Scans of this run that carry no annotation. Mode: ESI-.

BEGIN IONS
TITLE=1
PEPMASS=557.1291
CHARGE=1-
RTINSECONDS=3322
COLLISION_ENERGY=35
514.1537 100
513.1840 49
472.1208 7
END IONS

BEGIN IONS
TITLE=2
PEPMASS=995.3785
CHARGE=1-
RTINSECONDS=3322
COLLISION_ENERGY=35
820.6267 100
964.0281 66
951.9314 65
896.4050 49
850.2340 42
525.3489 36
734.4813 28
861.3506 27
516.2815 27
977.5081 26
879.7601 26
910.5018 18
563.6776 18
513.2496 14
438.3428 14
755.0322 14
792.1311 13
542.1757 10
851.0724 8
832.4314 8
END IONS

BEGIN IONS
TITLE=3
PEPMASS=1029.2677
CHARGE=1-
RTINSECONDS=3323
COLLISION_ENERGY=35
986.2604 100
924.9701 82
749.6893 30
1012.3164 27
883.2253 26
587.3069 19
557.8651 7
END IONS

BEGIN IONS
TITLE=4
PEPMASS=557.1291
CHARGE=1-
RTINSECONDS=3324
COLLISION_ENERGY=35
514.1279 100
513.1450 43
472.2191 5
END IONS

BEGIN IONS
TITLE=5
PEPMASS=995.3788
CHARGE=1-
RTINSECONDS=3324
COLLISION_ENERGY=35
798.5848 100
952.5847 76
978.1201 66
852.5371 62
850.1564 55
525.3583 53
545.2794 48
908.4373 47
872.6298 43
774.3859 42
946.3698 33
789.5651 31
743.6680 27
325.1862 27
290.0160 25
418.6644 25
449.3069 24
832.3253 23
473.3412 22
964.1329 22
976.6345 21
829.2212 20
524.1832 19
790.4741 17
687.9557 17
565.5048 12
685.9756 11
862.6019 11
END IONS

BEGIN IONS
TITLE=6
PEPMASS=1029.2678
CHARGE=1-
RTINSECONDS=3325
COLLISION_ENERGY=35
896.8259 100
731.7291 86
986.3394 72
706.1412 31
695.3475 28
287.1406 22
661.5508 21
957.4170 18
819.9921 17
721.6426 17
985.6697 15
836.5826 14
593.3699 13
930.7212 13
576.2599 13
917.5817 13
483.2209 11
1012.8124 8
END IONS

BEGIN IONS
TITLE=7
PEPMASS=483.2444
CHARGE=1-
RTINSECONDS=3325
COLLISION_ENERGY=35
438.3542 100
437.2714 28
END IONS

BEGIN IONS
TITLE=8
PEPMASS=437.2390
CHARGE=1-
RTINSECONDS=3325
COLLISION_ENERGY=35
305.2712 100
160.9878 12
END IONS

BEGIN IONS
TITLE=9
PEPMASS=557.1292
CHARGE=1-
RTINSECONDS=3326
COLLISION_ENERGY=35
514.1962 100
513.1700 38
END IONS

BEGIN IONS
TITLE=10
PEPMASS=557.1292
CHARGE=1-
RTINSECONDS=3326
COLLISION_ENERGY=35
515.2364 100
END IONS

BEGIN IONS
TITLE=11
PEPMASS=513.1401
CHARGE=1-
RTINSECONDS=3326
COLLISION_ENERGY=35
349.1963 100
162.9874 76
469.2921 69
325.1110 14
186.9926 7
END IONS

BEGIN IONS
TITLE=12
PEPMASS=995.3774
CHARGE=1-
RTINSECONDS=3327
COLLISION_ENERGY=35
978.0229 100
952.1499 96
931.6674 50
524.9489 50
973.9410 45
789.7136 45
790.4304 40
306.2967 36
797.4797 35
865.2719 31
447.3293 30
978.6646 28
662.2161 25
771.5054 25
954.1511 24
919.4001 22
929.4445 21
850.4811 20
765.5367 20
474.3902 19
343.9572 19
751.3552 12
623.5353 12
563.4446 11
524.3149 10
593.0006 10
910.3486 8
832.2482 8
END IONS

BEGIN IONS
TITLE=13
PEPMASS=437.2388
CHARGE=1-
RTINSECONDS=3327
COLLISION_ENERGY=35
305.1800 100
160.9920 12
END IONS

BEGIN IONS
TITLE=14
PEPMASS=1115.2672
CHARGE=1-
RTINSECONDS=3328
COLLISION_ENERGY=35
1071.2301 100
749.6089 50
985.7361 26
991.9332 26
995.8872 15
1083.5996 10
604.2384 10
923.4828 9
821.5768 6
1029.0209 6
END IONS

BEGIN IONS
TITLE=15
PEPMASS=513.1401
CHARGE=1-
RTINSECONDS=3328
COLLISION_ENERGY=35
349.1314 100
469.3189 64
163.0003 60
325.2532 12
END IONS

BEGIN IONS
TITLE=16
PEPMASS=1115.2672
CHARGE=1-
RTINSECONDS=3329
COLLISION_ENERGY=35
1071.4183 100
970.7568 98
938.5677 88
1097.5880 69
786.3785 61
1098.4932 57
940.5206 45
368.6892 45
508.4905 41
905.5693 39
1072.4980 32
930.4149 27
808.5092 22
1079.3064 20
1086.9813 13
986.9182 10
728.6711 8
END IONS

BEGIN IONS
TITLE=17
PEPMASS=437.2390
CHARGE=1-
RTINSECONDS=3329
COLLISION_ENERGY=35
305.2094 100
161.0288 14
END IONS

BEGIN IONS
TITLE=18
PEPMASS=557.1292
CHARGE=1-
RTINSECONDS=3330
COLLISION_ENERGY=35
515.2087 100
514.2313 5
END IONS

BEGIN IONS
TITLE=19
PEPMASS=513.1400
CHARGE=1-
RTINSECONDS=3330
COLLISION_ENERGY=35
349.1115 100
163.0195 64
469.1918 33
495.4261 11
325.1852 10
482.4843 4
END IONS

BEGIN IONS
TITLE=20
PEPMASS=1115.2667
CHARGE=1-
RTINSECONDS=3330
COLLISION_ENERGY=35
1048.7878 100
842.1191 51
950.5909 44
669.3636 43
599.4297 40
545.3075 38
1071.3191 37
873.6201 36
951.9706 35
725.5602 34
507.3273 32
774.2760 27
1097.4897 25
853.7168 24
938.7108 23
1027.0647 21
1070.6578 20
562.9185 17
569.4996 9
END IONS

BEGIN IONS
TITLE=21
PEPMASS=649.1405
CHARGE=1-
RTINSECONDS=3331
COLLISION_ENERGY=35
605.1473 100
573.4094 19
486.5164 12
473.5376 12
616.4145 11
272.2996 11
472.9167 10
547.7401 9
315.2451 9
630.2270 8
562.8666 5
613.5230 5
329.2856 5
505.3243 5
639.7953 5
419.1927 5
535.5421 4
631.5432 4
494.3301 4
END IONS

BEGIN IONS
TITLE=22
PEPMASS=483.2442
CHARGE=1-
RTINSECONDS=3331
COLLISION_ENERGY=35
438.3251 100
437.3219 90
END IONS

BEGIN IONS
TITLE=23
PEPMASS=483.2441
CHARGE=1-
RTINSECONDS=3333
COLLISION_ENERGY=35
438.3011 100
437.2794 40
END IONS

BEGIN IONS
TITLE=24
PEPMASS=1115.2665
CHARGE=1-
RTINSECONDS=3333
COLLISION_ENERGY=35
1096.8698 100
1043.8059 94
904.3699 75
1070.4969 70
1052.4458 59
915.4214 58
789.4843 53
1067.5936 48
629.5566 46
1057.9485 35
422.2690 30
996.2178 29
1066.6169 22
769.1383 19
355.3943 19
973.3519 19
903.0673 18
844.5826 18
451.2554 17
1065.9353 16
726.6327 15
1083.1626 14
918.1436 13
1097.5505 13
958.9406 12
981.3723 11
END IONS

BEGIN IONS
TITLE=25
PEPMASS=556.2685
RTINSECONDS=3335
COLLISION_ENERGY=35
391.7439 100
510.3499 85
306.1877 62
466.2984 56
284.7965 31
512.2460 29
493.7224 29
513.0803 28
269.2072 27
481.8774 25
469.9697 23
536.1498 21
239.1111 20
194.1169 20
507.4160 16
528.6742 16
352.3146 13
497.5920 13
538.1263 10
484.4576 9
206.1249 9
488.4322 8
END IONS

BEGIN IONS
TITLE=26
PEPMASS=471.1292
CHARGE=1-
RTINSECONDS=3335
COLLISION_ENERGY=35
307.1243 100
163.0158 65
427.2264 51
428.2772 25
308.2400 23
164.0412 10
END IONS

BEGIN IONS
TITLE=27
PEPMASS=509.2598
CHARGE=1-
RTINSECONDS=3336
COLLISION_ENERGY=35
421.3179 100
439.4116 9
403.2329 4
289.2520 4
END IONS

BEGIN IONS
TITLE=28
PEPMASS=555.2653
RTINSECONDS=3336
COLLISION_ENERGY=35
509.2552 100
511.4487 17
391.3390 8
365.1379 8
393.4556 6
538.3729 6
468.4645 5
END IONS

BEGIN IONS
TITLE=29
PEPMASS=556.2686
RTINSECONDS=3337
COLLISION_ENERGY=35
510.5450 100
512.2624 62
391.3476 34
484.9565 32
402.8283 31
513.4226 23
333.1514 17
476.3248 17
478.1981 16
461.3763 15
362.2339 15
392.3870 13
477.3060 12
440.4375 10
493.3555 10
526.5074 9
386.1677 7
298.0554 7
538.3247 6
462.1802 6
378.0791 4
END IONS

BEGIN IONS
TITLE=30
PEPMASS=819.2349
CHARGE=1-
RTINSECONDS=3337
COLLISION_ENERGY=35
775.3500 100
774.6746 10
END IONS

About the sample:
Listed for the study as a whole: Petroselinum crispum, blank sample
Mass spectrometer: LTQ-FT (Thermo Fisher Scientific)
Sample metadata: tissue: shoot; cultivar: Paramount; organism: Petroselinum crispum; treatment: cultivation shelf grown
Dataset: LC-MS analysis of parsley
Accession: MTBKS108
